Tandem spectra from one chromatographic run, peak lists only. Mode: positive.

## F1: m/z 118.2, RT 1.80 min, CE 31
Mz 72.1 Int 100

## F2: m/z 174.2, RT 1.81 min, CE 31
Mz 127.2 Int 16; Mz 128.2 Int 100

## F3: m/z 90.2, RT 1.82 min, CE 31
Mz 60.4 Int 5; Mz 61.5 Int 17; Mz 62.2 Int 41; Mz 72.1 Int 100; Mz 73.1 Int 3

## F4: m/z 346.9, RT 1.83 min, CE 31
Mz 128.2 Int 4; Mz 174.1 Int 100

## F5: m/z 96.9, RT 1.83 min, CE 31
Mz 54.9 Int 44; Mz 69.2 Int 100; Mz 79.4 Int 30; Mz 97.0 Int 22

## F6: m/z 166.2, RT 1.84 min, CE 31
Mz 120.1 Int 100; Mz 149.0 Int 3

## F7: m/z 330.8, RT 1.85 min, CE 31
Mz 120.1 Int 7; Mz 166.1 Int 100

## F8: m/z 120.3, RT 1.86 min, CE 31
Mz 72.3 Int 1; Mz 74.1 Int 10; Mz 79.1 Int 2; Mz 91.2 Int 2; Mz 92.2 Int 2; Mz 93.1 Int 44; Mz 94.2 Int 10; Mz 102.1 Int 12; Mz 103.1 Int 31; Mz 104.1 Int 6; Mz 120.1 Int 100

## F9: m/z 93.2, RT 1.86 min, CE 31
Mz 93.3 Int 100

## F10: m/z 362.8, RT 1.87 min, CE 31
Mz 166.2 Int 11; Mz 194.1 Int 12; Mz 195.1 Int 4; Mz 196.2 Int 3; Mz 197.1 Int 7; Mz 198.1 Int 7; Mz 249.1 Int 5; Mz 280.5 Int 5; Mz 307.5 Int 4; Mz 316.1 Int 10; Mz 317.0 Int 11; Mz 319.4 Int 6; Mz 328.1 Int 3; Mz 334.4 Int 4; Mz 344.1 Int 100; Mz 345.2 Int 21; Mz 346.2 Int 3; Mz 353.1 Int 4; Mz 353.8 Int 4

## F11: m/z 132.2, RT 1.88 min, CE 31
Mz 86.1 Int 100

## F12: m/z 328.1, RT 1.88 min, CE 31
Mz 310.3 Int 100

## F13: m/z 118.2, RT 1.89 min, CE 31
Mz 72.1 Int 100

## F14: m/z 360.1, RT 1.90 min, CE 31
Mz 124.1 Int 4; Mz 180.2 Int 5; Mz 198.1 Int 100

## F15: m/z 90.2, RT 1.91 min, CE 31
Mz 61.4 Int 40; Mz 62.1 Int 38; Mz 72.1 Int 100; Mz 73.0 Int 3

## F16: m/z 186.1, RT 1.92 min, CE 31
Mz 77.1 Int 3; Mz 95.0 Int 4; Mz 104.2 Int 3; Mz 110.1 Int 39; Mz 111.1 Int 7; Mz 120.1 Int 5; Mz 123.1 Int 26; Mz 125.2 Int 6; Mz 126.1 Int 8; Mz 139.1 Int 13; Mz 140.2 Int 12; Mz 141.1 Int 4; Mz 143.0 Int 8; Mz 149.1 Int 7; Mz 151.1 Int 17; Mz 153.1 Int 5; Mz 154.1 Int 5; Mz 157.1 Int 16; Mz 158.2 Int 9; Mz 167.1 Int 59; Mz 168.3 Int 58; Mz 169.1 Int 100; Mz 170.1 Int 41

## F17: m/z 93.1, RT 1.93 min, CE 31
Mz 57.1 Int 13; Mz 75.1 Int 100

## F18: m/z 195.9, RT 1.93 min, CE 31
Mz 70.2 Int 4; Mz 89.2 Int 14; Mz 121.1 Int 100; Mz 133.1 Int 15; Mz 150.1 Int 4; Mz 151.1 Int 6; Mz 163.9 Int 82; Mz 168.1 Int 46; Mz 177.1 Int 9; Mz 178.1 Int 6; Mz 181.1 Int 7

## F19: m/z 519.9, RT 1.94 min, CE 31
Mz 196.2 Int 100; Mz 358.0 Int 26

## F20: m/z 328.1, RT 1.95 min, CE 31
Mz 310.2 Int 100

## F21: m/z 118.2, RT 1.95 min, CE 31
Mz 72.1 Int 100

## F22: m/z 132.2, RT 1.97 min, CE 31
Mz 86.1 Int 100

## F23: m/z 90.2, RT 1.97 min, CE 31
Mz 61.5 Int 30; Mz 62.2 Int 31; Mz 72.1 Int 100

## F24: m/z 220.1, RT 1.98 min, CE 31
Mz 90.1 Int 40; Mz 116.1 Int 4; Mz 174.1 Int 4; Mz 184.1 Int 23; Mz 202.1 Int 100

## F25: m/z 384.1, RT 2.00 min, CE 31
Mz 252.1 Int 100; Mz 253.1 Int 4

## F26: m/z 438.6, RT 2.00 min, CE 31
Mz 152.1 Int 21; Mz 196.1 Int 41; Mz 223.2 Int 65; Mz 258.4 Int 16; Mz 260.4 Int 10; Mz 276.1 Int 27; Mz 284.3 Int 12; Mz 285.0 Int 15; Mz 291.2 Int 16; Mz 309.2 Int 18; Mz 319.2 Int 12; Mz 333.1 Int 10; Mz 338.0 Int 10; Mz 350.4 Int 10; Mz 363.0 Int 12; Mz 365.4 Int 11; Mz 366.1 Int 15; Mz 367.2 Int 13; Mz 373.6 Int 16; Mz 376.1 Int 16; Mz 378.1 Int 11; Mz 379.1 Int 26; Mz 389.3 Int 18; Mz 393.4 Int 16; Mz 394.6 Int 29; Mz 396.5 Int 12; Mz 401.3 Int 14; Mz 406.3 Int 20; Mz 407.3 Int 12; Mz 409.8 Int 25; Mz 417.5 Int 13; Mz 420.1 Int 61; Mz 421.1 Int 100; Mz 424.5 Int 12; Mz 428.6 Int 28; Mz 430.1 Int 14

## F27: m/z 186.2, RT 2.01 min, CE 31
Mz 95.0 Int 4; Mz 104.1 Int 5; Mz 110.1 Int 39; Mz 111.1 Int 6; Mz 120.1 Int 5; Mz 123.2 Int 15; Mz 124.2 Int 7; Mz 125.2 Int 18; Mz 126.1 Int 12; Mz 138.1 Int 4; Mz 139.1 Int 15; Mz 140.1 Int 19; Mz 141.2 Int 5; Mz 142.2 Int 6; Mz 143.1 Int 13; Mz 144.2 Int 3; Mz 149.2 Int 6; Mz 150.2 Int 4; Mz 151.2 Int 11; Mz 153.3 Int 5; Mz 154.1 Int 6; Mz 157.1 Int 16; Mz 158.1 Int 8; Mz 167.1 Int 64; Mz 168.1 Int 100; Mz 169.0 Int 73; Mz 170.1 Int 39

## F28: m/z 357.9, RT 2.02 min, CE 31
Mz 137.2 Int 7; Mz 154.2 Int 4; Mz 196.1 Int 100; Mz 267.1 Int 5; Mz 268.9 Int 14; Mz 297.2 Int 4; Mz 311.2 Int 6; Mz 313.2 Int 5; Mz 329.1 Int 4; Mz 339.1 Int 4; Mz 340.1 Int 52; Mz 341.2 Int 12; Mz 348.0 Int 3; Mz 350.0 Int 5

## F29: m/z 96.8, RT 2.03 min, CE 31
Mz 55.2 Int 30; Mz 67.1 Int 4; Mz 69.2 Int 66; Mz 79.1 Int 100

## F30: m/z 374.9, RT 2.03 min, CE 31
Mz 299.2 Int 3; Mz 311.6 Int 4; Mz 315.3 Int 4; Mz 329.0 Int 5; Mz 331.2 Int 4; Mz 340.1 Int 73; Mz 356.2 Int 11; Mz 357.3 Int 46; Mz 358.1 Int 100; Mz 359.2 Int 6; Mz 361.3 Int 4; Mz 366.5 Int 4

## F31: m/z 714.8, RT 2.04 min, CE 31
Mz 356.1 Int 23; Mz 358.0 Int 68; Mz 389.3 Int 29; Mz 460.9 Int 23; Mz 469.1 Int 33; Mz 479.9 Int 35; Mz 505.7 Int 20; Mz 535.2 Int 40; Mz 537.3 Int 24; Mz 541.9 Int 25; Mz 551.2 Int 36; Mz 552.2 Int 54; Mz 553.1 Int 66; Mz 575.4 Int 28; Mz 578.5 Int 29; Mz 587.4 Int 42; Mz 594.6 Int 53; Mz 602.7 Int 20; Mz 605.0 Int 35; Mz 612.6 Int 27; Mz 624.6 Int 25; Mz 643.1 Int 35; Mz 648.6 Int 24; Mz 654.4 Int 43; Mz 665.5 Int 45; Mz 676.5 Int 45; Mz 679.1 Int 30; Mz 680.4 Int 21; Mz 682.5 Int 29; Mz 689.0 Int 57; Mz 695.2 Int 100; Mz 696.3 Int 32; Mz 697.3 Int 43; Mz 698.7 Int 31; Mz 699.3 Int 31; Mz 703.0 Int 52

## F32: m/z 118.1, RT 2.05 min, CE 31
Mz 72.1 Int 100

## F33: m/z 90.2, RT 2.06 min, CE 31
Mz 58.1 Int 3; Mz 60.6 Int 6; Mz 61.5 Int 29; Mz 62.1 Int 35; Mz 72.1 Int 100; Mz 73.0 Int 4

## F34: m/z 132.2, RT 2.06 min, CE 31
Mz 86.1 Int 100

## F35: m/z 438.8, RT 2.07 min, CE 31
Mz 135.2 Int 3; Mz 152.1 Int 27; Mz 223.1 Int 100; Mz 224.2 Int 11; Mz 355.8 Int 4

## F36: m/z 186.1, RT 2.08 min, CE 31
Mz 77.2 Int 3; Mz 95.1 Int 4; Mz 104.0 Int 4; Mz 109.2 Int 3; Mz 110.1 Int 51; Mz 111.2 Int 7; Mz 120.0 Int 3; Mz 123.2 Int 26; Mz 125.2 Int 13; Mz 126.2 Int 14; Mz 129.1 Int 4; Mz 138.3 Int 6; Mz 139.2 Int 19; Mz 140.2 Int 14; Mz 141.1 Int 5; Mz 143.1 Int 7; Mz 149.1 Int 11; Mz 150.5 Int 5; Mz 151.1 Int 12; Mz 153.0 Int 4; Mz 154.0 Int 5; Mz 157.1 Int 20; Mz 158.1 Int 5; Mz 166.5 Int 7; Mz 167.1 Int 100; Mz 168.3 Int 51; Mz 169.0 Int 97; Mz 170.0 Int 25

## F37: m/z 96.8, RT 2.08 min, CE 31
Mz 55.2 Int 27; Mz 67.2 Int 7; Mz 67.9 Int 3; Mz 69.1 Int 70; Mz 78.5 Int 6; Mz 79.2 Int 100; Mz 97.2 Int 6

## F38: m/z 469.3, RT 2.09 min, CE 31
Mz 157.1 Int 86; Mz 158.2 Int 6; Mz 185.0 Int 100; Mz 186.1 Int 12; Mz 256.0 Int 10; Mz 337.8 Int 3; Mz 419.1 Int 8; Mz 423.1 Int 8; Mz 448.3 Int 9; Mz 450.3 Int 11; Mz 451.3 Int 33; Mz 452.0 Int 12; Mz 454.1 Int 15

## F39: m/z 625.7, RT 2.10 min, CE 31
Mz 185.2 Int 4; Mz 256.1 Int 8; Mz 275.2 Int 3; Mz 391.3 Int 5; Mz 419.1 Int 8; Mz 420.1 Int 3; Mz 503.3 Int 27; Mz 504.0 Int 25; Mz 532.2 Int 7; Mz 540.3 Int 16; Mz 558.5 Int 6; Mz 563.0 Int 4; Mz 563.9 Int 100; Mz 572.1 Int 16; Mz 579.6 Int 12; Mz 600.8 Int 3; Mz 601.5 Int 7; Mz 607.6 Int 22; Mz 608.6 Int 4; Mz 610.0 Int 5

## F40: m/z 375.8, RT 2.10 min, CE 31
Mz 136.2 Int 10; Mz 156.2 Int 16; Mz 157.2 Int 100; Mz 158.2 Int 10; Mz 185.1 Int 97; Mz 186.1 Int 10; Mz 207.2 Int 38; Mz 223.3 Int 5; Mz 235.1 Int 63; Mz 236.1 Int 10; Mz 242.2 Int 38; Mz 252.8 Int 28; Mz 256.1 Int 13; Mz 266.6 Int 6; Mz 271.3 Int 11; Mz 280.5 Int 20; Mz 303.2 Int 4; Mz 304.3 Int 7; Mz 320.3 Int 3; Mz 330.7 Int 21; Mz 331.8 Int 9; Mz 333.2 Int 4; Mz 335.0 Int 33; Mz 336.0 Int 20; Mz 336.7 Int 28; Mz 337.7 Int 4; Mz 340.2 Int 25; Mz 347.8 Int 5; Mz 357.0 Int 15; Mz 358.0 Int 46; Mz 359.0 Int 9; Mz 361.4 Int 10; Mz 364.9 Int 9; Mz 366.4 Int 5

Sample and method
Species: Rattus norvegicus
Mass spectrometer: Thermo Q Exactive Orbitrap
Study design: Study of cerebral metabolite pools in rat brain after acute cocaine injection and after withdrawal following repeated cocaine, compared with controls.
This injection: method: positive mode, reversed phase C18-PFP; material: brain tissue; chromatography: Reversed phase; ACE Excel 2 C18-PFP (100 x 2.1mm, 2um)
Dataset: Cocaine administration and withdrawal
